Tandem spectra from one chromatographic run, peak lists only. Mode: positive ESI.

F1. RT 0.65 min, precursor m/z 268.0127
mass	abundance %
264.0107	11.28
263.0071	100.00
250.9661	9.47
248.9919	5.11
245.9999	6.30
244.9967	75.39
237.0279	15.70
230.9847	4.96
226.9862	8.90
224.9871	4.99
219.0177	63.09
205.0019	24.66
201.0069	42.04
196.9921	13.65
191.0227	9.13
186.9914	45.58
182.9963	12.52
175.0281	14.76
174.0153	4.92
173.0122	73.97
168.9805	8.15
158.9967	12.50
157.0173	7.08
155.0015	34.23
140.9858	5.40
130.9818	44.90
116.9662	15.82
88.9911	7.37

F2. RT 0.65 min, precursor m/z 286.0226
mass	abundance %
281.0172	4.77
264.0105	9.73
263.0071	100.00
250.9659	2.93
248.9924	2.86
246.0003	6.09
244.9967	66.41
237.0280	10.72
230.9812	3.21
226.9861	6.40
220.0216	2.87
219.0177	40.84
208.9725	2.11
205.0019	11.62
201.0069	22.67
196.9927	3.80
191.0225	4.77
186.9913	21.34
182.9963	8.31
175.0278	9.91
173.0122	29.88
168.9808	4.53
161.0125	2.25
158.9964	4.68
157.0167	4.02
155.0015	15.17
130.9818	7.90
88.9910	3.28

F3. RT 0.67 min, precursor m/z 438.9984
mass	abundance %
284.9959	3.36
283.9937	11.68
282.9923	53.76
268.9770	15.73
266.9796	4.57
265.9843	14.17
264.9819	70.46
264.9552	3.58
251.9681	4.35
250.9664	19.97
240.0084	3.11
239.0029	20.17
224.9877	11.25
220.9926	17.13
211.0079	16.46
206.9801	3.80
196.9924	20.63
157.0157	3.02
153.0182	5.22
146.9958	4.00
145.9997	8.84
144.9975	100.00
144.0032	2.99
139.0390	7.03
139.0026	7.18
131.9833	2.86
130.9818	43.41
116.9661	16.98

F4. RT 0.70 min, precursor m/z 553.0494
mass	abundance %
415.0266	14.75
383.0351	13.90
366.0283	17.04
365.0182	90.19
351.0065	7.95
339.0422	7.63
325.0273	14.90
321.0356	14.87
307.0146	7.16
299.0475	17.54
295.0536	20.01
281.0343	29.42
277.0417	4.70
263.0120	44.85
253.0409	7.30
244.9965	40.92
237.0463	6.84
233.0373	19.62
219.0213	29.27
216.0278	4.71
215.0226	100.00
214.0171	13.56
213.0106	17.90
201.0069	28.59
197.0123	27.95
194.9985	7.21
186.9933	6.59
173.0144	6.82

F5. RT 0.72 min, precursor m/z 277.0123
mass	abundance %
272.0119	5.47
259.0027	8.92
253.9969	11.71
248.9917	40.53
244.9913	16.87
233.0236	37.50
231.9850	9.48
230.9813	89.99
230.9604	5.59
228.0220	8.37
226.9802	5.24
212.9738	17.64
210.0078	15.84
205.0020	65.19
201.9590	5.57
187.9977	5.40
186.9913	92.63
182.0127	9.94
177.0071	22.74
168.9809	10.64
166.0523	10.80
160.0024	7.90
158.9966	100.00
153.0184	18.57
140.9858	33.84
139.0410	7.47
139.0044	6.16
122.9752	8.09

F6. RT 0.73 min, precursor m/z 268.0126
mass	abundance %
264.0153	8.26
263.0071	100.00
250.9664	10.61
248.9951	6.43
246.0037	6.63
244.9968	72.95
237.0281	18.71
226.9859	7.81
219.0177	63.67
205.0018	23.27
201.0069	39.04
196.9922	12.95
191.0225	12.45
186.9913	43.63
182.9964	13.49
175.0281	15.64
173.0121	76.32
168.9805	8.44
161.0141	6.00
158.9968	14.48
157.0193	5.85
155.0016	30.62
140.9865	7.84
136.0633	7.20
130.9819	43.87
121.0662	6.11
116.9663	16.60
88.9919	6.38

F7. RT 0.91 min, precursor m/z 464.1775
mass	abundance %
464.1807	5.98
394.3942	6.17
302.1220	43.73
284.1169	33.30
278.7272	5.24
266.1054	10.26
230.0841	6.67
206.0836	20.32
194.0835	9.45
182.0840	27.93
164.0729	41.63
150.0558	11.46
141.0749	7.28
140.0704	100.00
139.0640	19.95
138.0562	8.48
127.0405	4.96
85.0295	24.76

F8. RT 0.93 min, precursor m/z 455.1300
mass	abundance %
382.1197	6.63
364.1072	7.40
332.0795	9.12
318.1017	15.89
317.0817	18.44
314.0705	12.87
304.0844	5.87
291.0855	60.06
290.1069	20.76
264.0975	10.63
263.0910	82.52
262.1105	6.40
259.0619	10.25
258.0759	37.57
244.0633	7.61
243.0786	5.59
233.0845	5.71
230.0837	6.14
216.0684	6.70
208.0604	44.48
203.0701	23.49
171.0665	6.59
166.0501	67.48
152.0723	22.05
140.0699	7.45
139.0406	7.28
138.0550	100.00
110.0599	24.38

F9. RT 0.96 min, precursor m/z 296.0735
mass	abundance %
296.0732	32.10
264.0514	5.69
250.9388	18.14
232.9282	30.10
222.9940	2.02
214.9196	2.58
204.9340	3.27
176.9404	2.18
136.0618	100.00
130.0511	2.94
95.0862	2.02
84.9605	6.87

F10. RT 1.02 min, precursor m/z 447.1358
mass	abundance %
447.1353	14.84
431.1143	2.15
430.1142	11.08
402.1187	10.39
402.0397	2.14
383.0122	2.26
316.0644	3.63
311.0322	3.01
280.0721	3.23
279.0649	38.09
262.0581	17.98
261.0544	100.00
249.0605	13.11
243.0477	7.22
235.0774	3.04
217.0684	22.16
215.0520	6.10
205.1006	2.52
192.0348	6.09
188.0708	21.00
174.0253	3.83
171.0137	7.29
146.0613	4.10
144.0823	2.01
140.0702	11.32
140.0599	3.04
130.0497	13.88

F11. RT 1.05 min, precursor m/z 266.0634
mass	abundance %
266.0670	38.06
263.0104	2.73
244.8876	3.78
237.9113	6.70
234.0414	6.74
227.0819	3.88
223.1322	3.27
221.0951	2.63
220.9089	7.25
219.0198	2.84
204.1045	9.66
201.0102	7.75
178.0581	25.20
177.0546	100.00
167.0552	3.19
166.0497	28.03
162.9934	3.27
158.9982	2.89
147.0447	4.61
146.0338	7.59
145.0303	30.91
138.0558	2.60
136.0636	2.63
130.0665	7.71
117.0343	2.50
98.9759	5.30
95.0869	2.66
89.1073	13.50

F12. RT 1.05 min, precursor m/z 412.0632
mass	abundance %
412.0691	3.96
391.0135	18.77
373.0067	4.26
363.0242	11.89
301.1425	3.08
242.9058	3.24
188.0729	5.06
140.0682	100.00
130.0666	4.12
97.0660	2.79
93.9469	2.17
87.0318	2.14

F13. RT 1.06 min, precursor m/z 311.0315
mass	abundance %
311.0312	100.00
288.9311	34.72
283.0388	12.05
278.9480	6.38
266.9126	8.61
248.9040	11.36
199.0011	5.50
194.1210	6.12
192.9123	13.33
183.7926	5.62
175.1319	6.26
130.0667	25.66
121.1545	6.15
115.0755	44.34
84.9606	8.03

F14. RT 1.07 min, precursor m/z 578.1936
mass	abundance %
249.0634	2.26
206.1038	5.87
205.0972	32.50
189.0743	10.68
188.0706	100.00
159.0933	2.28
146.0602	20.12
144.0818	2.25

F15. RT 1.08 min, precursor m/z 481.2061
mass	abundance %
481.2033	30.08
320.1534	19.23
319.1509	100.00
319.0973	2.71
303.1307	4.51
302.1236	29.59
301.1418	2.68
279.0399	3.27
278.1364	9.82
277.1288	65.82
259.1229	10.42
233.1418	3.29
188.0717	5.75
140.0686	14.93
116.0367	2.01

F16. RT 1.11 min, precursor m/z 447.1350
mass	abundance %
447.1413	18.99
430.1145	13.48
402.1164	6.03
329.1535	5.13
316.0648	3.95
311.0393	3.59
279.0644	41.72
262.0612	12.45
261.0544	100.00
249.0647	17.52
243.0479	3.54
235.0779	6.34
217.0685	12.38
215.0511	5.23
188.0729	12.27
140.0685	24.54
130.0653	2.97
130.0509	4.87
103.9145	2.69

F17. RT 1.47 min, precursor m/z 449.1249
mass	abundance %
374.0977	5.12
373.0992	9.39
320.0867	5.63
319.0844	13.72
303.0572	2.06
302.0582	12.61
227.0192	2.21
216.0534	5.15
200.0288	2.21
199.0256	12.22
197.0292	6.16
182.0175	2.65
181.0145	10.53
180.0216	3.14
179.0183	6.63
174.0128	19.85
173.0093	100.00
172.0146	26.73
171.0110	49.37
145.0132	5.30
139.0408	7.01
131.0546	3.03
130.0515	12.06
129.0674	7.71
84.0453	7.07

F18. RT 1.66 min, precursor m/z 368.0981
mass	abundance %
223.0737	2.95
177.1143	2.98
175.0262	4.03
169.0132	21.31
159.1039	13.49
157.0154	5.10
148.0493	9.31
147.0441	100.00
141.0197	3.13
140.0705	8.78
139.0645	4.27
123.0087	2.96
119.0492	6.13
85.0658	3.82

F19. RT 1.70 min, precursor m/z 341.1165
mass	abundance %
324.1091	4.93
319.0038	2.57
299.1160	8.54
281.1165	3.64
279.1016	7.64
235.1089	15.11
190.0882	2.01
181.0853	2.07
179.0700	9.41
179.0556	12.10
178.0499	100.00
152.0362	3.07
150.0571	19.09
130.0508	3.60
102.0556	2.45
86.0970	2.60

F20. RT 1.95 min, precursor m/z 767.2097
mass	abundance %
411.1083	3.36
410.1056	13.35
396.0901	82.62
395.0828	2.76
380.0953	5.68
379.0875	4.36
312.0378	4.83
294.0275	6.92
282.0284	2.59
272.0439	3.14
270.0279	3.70
254.0324	4.23
231.0474	59.81
216.0267	4.97
212.0552	5.89
203.0524	16.37
195.0484	3.64
194.0447	17.80
185.0419	100.00
167.0532	5.39
166.0499	34.23
161.0447	2.31
138.0549	4.56
127.0387	3.77
123.0440	2.18
110.0600	2.74
97.0285	4.53
85.0285	10.60

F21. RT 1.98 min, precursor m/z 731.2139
mass	abundance %
212.0554	7.97
197.0666	2.46
196.0605	28.00
195.0480	2.81
194.0448	22.05
179.0533	10.16
178.0499	100.00
166.0499	18.29
150.0550	10.00
124.0394	4.50

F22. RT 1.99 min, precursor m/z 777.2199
mass	abundance %
243.0690	2.29
242.0657	20.57
225.0591	12.39
224.0553	95.65
213.0589	3.85
212.0552	37.43
197.0637	6.37
196.0604	61.52
195.0482	11.53
194.0447	100.00
181.0368	12.49
179.0574	2.04
167.0533	8.43
166.0498	90.33
164.0343	2.04
153.0544	5.56
138.0551	4.04
137.0471	4.84
123.0440	5.05
122.0600	2.48
110.0600	4.54
95.0490	3.17

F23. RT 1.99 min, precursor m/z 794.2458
mass	abundance %
243.0689	5.88
242.0658	49.95
225.0592	12.82
224.0553	100.00
212.0552	11.22
197.0637	6.71
196.0603	62.21
194.0447	19.90
181.0368	11.44
166.0498	19.09
153.0544	4.93
137.0471	3.47
85.0284	3.75

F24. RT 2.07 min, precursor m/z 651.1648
mass	abundance %
428.1092	2.86
427.1042	23.43
426.1002	100.00
426.0477	5.94
338.0982	10.35
337.0890	66.99
246.0401	2.33
232.0542	2.51
231.0474	53.37
218.0451	4.04
203.0527	17.68
202.0490	2.05
191.0557	17.26
186.0479	4.27
185.0420	88.13
175.0380	2.87
169.0497	2.50
159.0928	2.02
113.0221	2.74

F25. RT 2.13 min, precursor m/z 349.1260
mass	abundance %
349.1258	100.00
327.0131	5.12
309.0015	3.91
307.0004	3.48
285.9854	13.59
270.0278	3.89
268.0165	6.30
266.9772	4.30
265.9738	6.43
256.9930	4.31
255.9898	9.74
250.0019	4.18
243.9746	12.04
240.9987	4.04
239.9985	7.54
237.9792	4.68
228.9513	4.30
221.9842	3.71
212.0040	3.81
210.9875	10.22
209.9847	22.02
202.0008	6.31
183.9903	5.87
182.9929	3.25
181.9897	10.38
151.9791	4.39
147.0440	6.17
84.9598	3.75

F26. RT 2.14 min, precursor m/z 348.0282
mass	abundance %
325.0112	11.23
307.0002	17.97
285.9853	9.57
283.9846	7.79
270.0284	5.18
268.0123	4.80
266.9766	5.48
265.9742	31.71
256.9930	5.77
255.9900	45.73
243.9733	7.64
240.9981	6.03
239.9958	42.31
237.9795	25.83
230.9950	7.08
225.9799	8.47
221.9850	18.44
212.9852	11.61
212.0009	19.89
210.9874	11.39
209.9848	100.00
200.0005	7.75
181.9898	42.99
169.9897	6.23
164.0343	7.15
151.9793	17.90
128.9633	6.60
95.0491	7.58

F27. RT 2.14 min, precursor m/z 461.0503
mass	abundance %
387.0489	7.99
369.0445	4.98
301.0701	100.00
296.0073	37.74
279.0049	5.99
277.9969	45.63
268.0122	11.21
258.0281	30.25
250.0064	5.48
242.0336	31.64
241.0287	8.47
240.0176	38.01
228.0183	12.07
227.0134	5.75
226.0424	5.96
224.0232	59.08
215.0233	11.69
214.0187	9.06
212.0231	14.36
208.9994	12.51
206.0159	6.35
194.0124	16.25
185.0146	5.24
166.0500	8.86
136.0411	5.48
120.9823	5.18
102.9714	13.56
84.9598	68.75

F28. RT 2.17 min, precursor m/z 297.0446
mass	abundance %
277.9998	4.06
275.0378	4.52
274.0297	23.84
267.0990	3.31
257.0229	13.56
256.0193	100.00
255.9941	5.07
250.9420	7.09
246.0351	10.13
241.0041	2.53
232.9287	10.40
218.0432	5.16
204.9356	2.38
204.0266	2.07
202.0471	2.02
201.0367	12.51
200.0297	45.00
198.0355	3.70
176.9402	2.09
168.0669	3.27
138.0564	2.04
122.0205	2.02
120.9821	6.09
102.9701	10.30
95.0501	5.16
84.9598	82.67

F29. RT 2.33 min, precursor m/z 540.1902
mass	abundance %
447.3445	2.01
223.0426	7.03
210.0842	12.87
209.0808	100.00
209.0533	3.27
191.0702	2.58
182.0921	3.18
181.0859	29.47
178.0580	4.37
177.0546	34.57
167.0725	2.84
154.0943	2.03
153.0910	13.57
151.0755	2.70
150.0632	4.39
149.0598	37.96
125.0597	7.06
121.0648	14.72
106.0414	9.01
93.0700	2.28
93.0335	12.78
91.0543	2.18

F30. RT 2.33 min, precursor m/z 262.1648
mass	abundance %
221.1293	5.32
205.1251	3.36
178.0509	3.87
166.0521	3.80
139.1843	2.64
120.9815	6.18
102.9703	20.30
90.9775	13.79
90.9723	2.40
84.9598	100.00
81.0708	3.16
80.9849	2.35

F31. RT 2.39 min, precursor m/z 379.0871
mass	abundance %
379.0886	22.55
216.0270	11.64
186.0499	11.43
185.0417	8.76
170.0529	9.05
169.0471	100.00
168.0419	6.93
158.0549	9.45
157.0472	43.60
156.0393	8.35
155.0335	5.98
151.0368	8.42
141.0522	55.86
139.0368	14.43
128.0445	20.68
127.0366	39.43
125.0210	36.89
114.0292	15.27
113.0209	48.34
111.0421	8.60
110.0338	8.36
107.0104	8.61
98.0347	6.02
97.0261	54.93
96.0182	47.46
95.0103	52.54
83.0104	19.85
79.0163	5.96

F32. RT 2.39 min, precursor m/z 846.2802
mass	abundance %
411.1164	2.24
410.1058	12.70
381.1011	2.94
380.0918	22.08
379.0873	100.00
379.0217	3.30
232.0542	2.69
231.0475	29.22
230.0421	3.88
216.0301	3.70
200.0318	4.44
186.0494	5.80
185.0419	31.79
169.0470	16.48
168.0415	3.04
158.0552	3.68
157.0472	9.38
141.0521	6.88
128.0457	6.37
127.0366	6.43
125.0210	6.41
114.0300	3.35
113.0208	9.32
97.0260	7.53
96.0183	8.02
95.0104	6.92
83.0113	2.92

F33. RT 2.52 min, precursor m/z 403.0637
mass	abundance %
403.0698	11.49
337.7433	3.03
277.2010	2.58
266.9662	2.64
250.9420	4.91
232.9300	6.13
228.0214	2.94
227.0164	100.00
224.0379	19.27
217.0473	76.76
209.0087	16.44
206.9317	3.33
201.0569	11.20
199.0381	4.10
196.0613	4.22
196.0444	4.43
177.0548	19.70
166.0500	22.46
154.0511	3.82
145.0297	10.83
121.0269	3.37
89.0008	2.49

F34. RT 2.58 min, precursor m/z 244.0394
mass	abundance %
221.0264	5.22
216.0179	15.05
199.0136	7.74
198.0074	100.00
197.0148	4.37
179.9966	23.19

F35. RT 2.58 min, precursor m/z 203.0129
mass	abundance %
198.0072	6.09
162.0097	2.78
159.0366	7.81
150.0312	100.00
141.0258	45.85
139.9822	8.62
132.0217	2.97
127.0284	12.41
118.0230	6.10
84.9597	4.26

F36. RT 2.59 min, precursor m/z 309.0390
mass	abundance %
286.0228	45.97
281.1157	18.32
269.0202	10.57
268.0124	91.36
267.9861	5.09
258.0313	5.00
250.0050	4.82
249.0944	14.29
240.0218	8.61
233.0979	2.65
221.0997	27.78
212.0421	8.25
202.1093	3.34
189.0392	9.01
175.0753	27.51
166.0514	3.20
166.0367	3.18
162.0096	10.00
161.0611	3.45
147.0821	3.56
137.0612	3.17
130.0509	2.69
123.1182	2.90
120.9817	5.07
107.0491	58.35
102.9704	19.74
102.0923	3.26
84.9598	100.00

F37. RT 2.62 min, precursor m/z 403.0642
mass	abundance %
232.9302	7.78
228.0217	8.33
227.0164	100.00
217.0471	34.28
210.0118	4.99
209.0060	44.02
201.0565	9.61
199.0394	18.01
196.0625	5.08
177.0570	20.48
166.0518	5.34
147.0067	6.89
145.0303	7.50
137.0987	3.87
121.0663	4.11
86.0972	4.60
85.0289	4.88

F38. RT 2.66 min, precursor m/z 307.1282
mass	abundance %
268.0160	5.17
263.1418	3.92
167.0553	15.69
166.0498	100.00
144.0656	2.76
138.0568	13.22
127.0401	4.05
110.0611	4.24
103.0398	3.33
97.0658	17.41
96.0816	4.81
86.0971	4.18
85.0291	2.69
84.9606	9.98
76.0223	3.00

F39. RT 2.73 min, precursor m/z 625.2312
mass	abundance %
625.2281	71.04
498.9832	6.93
480.7874	7.21
429.1582	8.86
331.0852	28.22
317.0709	22.71
255.0119	5.64
218.0557	5.68
215.9152	5.47
206.0535	6.78
205.0475	100.00
172.1659	5.32
118.1482	4.98
105.9956	6.43
93.9762	6.09

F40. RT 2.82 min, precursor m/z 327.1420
mass	abundance %
327.1417	100.00
309.2328	7.79
280.9110	4.40
262.9307	5.32
216.1050	4.77
202.1105	20.95
185.0422	34.99
182.0287	9.69
175.1337	11.92
145.0512	6.23
144.1467	4.38
143.0951	13.68
129.9880	5.32
123.1179	9.36
117.0923	30.49
107.0354	4.49
81.0707	9.42
78.8852	3.44

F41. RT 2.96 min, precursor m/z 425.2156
mass	abundance %
425.2137	100.00
288.9241	4.35
265.1443	6.02
250.9431	15.69
245.1549	12.89
232.9280	28.37
220.9373	7.35
214.9213	4.04
203.0555	17.48
90.9773	10.71

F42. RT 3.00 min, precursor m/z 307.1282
mass	abundance %
307.1278	100.00
263.1415	5.30
220.9085	1.58
167.0554	8.38
166.0500	76.07
159.0667	2.90
147.0446	3.43
138.0569	7.96
97.0649	10.08
96.0815	1.61

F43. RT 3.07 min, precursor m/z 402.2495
mass	abundance %
402.2531	5.78
362.8913	5.34
250.9399	6.41
232.9320	21.19
206.1646	7.15
205.1592	100.00
188.1531	7.87
187.1483	68.12
145.1014	34.38
133.1028	18.24
85.0295	5.00

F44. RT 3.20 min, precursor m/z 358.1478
mass	abundance %
358.1481	24.95
312.1537	17.72
311.1460	100.00
256.0903	4.90
255.0882	44.87
224.9428	15.56
211.0611	20.81
206.9322	20.63
155.0697	5.65
155.0328	8.05
123.1177	3.98
95.1134	2.86

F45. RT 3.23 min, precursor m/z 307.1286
mass	abundance %
307.1277	100.00
220.9082	4.99
193.0636	6.55
167.0545	11.65
166.0501	88.77
147.0453	4.43
138.1294	3.74
138.0564	7.64
124.0871	3.22
115.0757	27.61
109.1030	2.85
97.0658	4.15
95.0863	3.05

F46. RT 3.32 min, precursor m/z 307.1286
mass	abundance %
307.1276	100.00
267.0565	2.94
263.1433	3.14
193.0629	6.20
191.1993	2.83
167.0552	5.32
166.0501	81.01
147.0457	3.56
138.0564	3.47
115.0767	16.41
110.0614	3.51
103.9646	2.82
103.0739	2.77
97.0656	4.34
85.0654	2.71

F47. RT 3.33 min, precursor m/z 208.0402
mass	abundance %
167.0535	2.72
166.0499	17.02
162.0074	4.47
149.0598	7.39
143.9969	40.50
125.9862	14.71
120.9808	9.70
102.9703	21.63
84.9598	100.00

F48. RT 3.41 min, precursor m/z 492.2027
mass	abundance %
492.2084	8.64
462.1992	26.59
349.7729	6.35
338.1124	9.89
337.1061	49.76
326.1132	13.38
325.1064	100.00
319.1008	7.66
307.0973	50.68
306.0861	7.76
305.0852	35.72
293.0851	29.79
288.9242	10.01
277.0894	7.44
265.0890	27.25
220.9372	11.34
202.0597	7.60
201.0575	37.11
137.0596	42.16
121.0660	23.79
90.9772	12.98

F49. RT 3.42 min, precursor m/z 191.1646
mass	abundance %
169.9766	5.26
168.0267	7.92
167.9770	100.00
166.0681	4.97
165.0638	71.24
164.0718	7.56
161.0597	45.56
151.9511	6.03
149.9543	6.54
147.0806	4.27
146.0314	6.60
141.9805	4.86
140.0314	8.18
139.9823	59.96
133.0649	97.66
129.0219	6.74
128.0195	72.07
116.9662	40.92
110.0097	8.04
107.9611	46.09
105.9630	59.33
105.0699	41.94
100.0252	16.26

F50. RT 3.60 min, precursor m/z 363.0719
mass	abundance %
321.1421	6.75
232.9321	11.74
231.0657	5.75
209.7697	5.58
178.0595	8.35
177.0547	100.00
169.0132	86.77
158.9654	8.29
149.0253	28.71
145.0303	29.32
141.0188	15.75
123.0092	27.08
90.9774	13.61
80.9486	5.37

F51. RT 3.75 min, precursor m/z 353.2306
mass	abundance %
353.2299	100.00
330.6522	0.77
323.0967	0.82
308.9042	3.55
248.9034	0.98
231.1465	1.36
230.1398	11.01
210.9250	0.85
163.1135	0.95
148.0883	1.51
147.0442	7.82
124.0881	1.04
115.8768	0.65
90.9774	0.73

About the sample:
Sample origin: Zea mays with Bacillus subtilis
MS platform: Q-Exactive
Study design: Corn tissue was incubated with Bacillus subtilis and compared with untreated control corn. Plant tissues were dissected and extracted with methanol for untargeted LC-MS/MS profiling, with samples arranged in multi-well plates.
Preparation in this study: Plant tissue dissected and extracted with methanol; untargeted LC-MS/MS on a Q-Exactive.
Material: corn plant tissue
Extract: methanol
Treatment: Bacillus subtilis inoculation
Title: Corn-Bacillus Interaction V
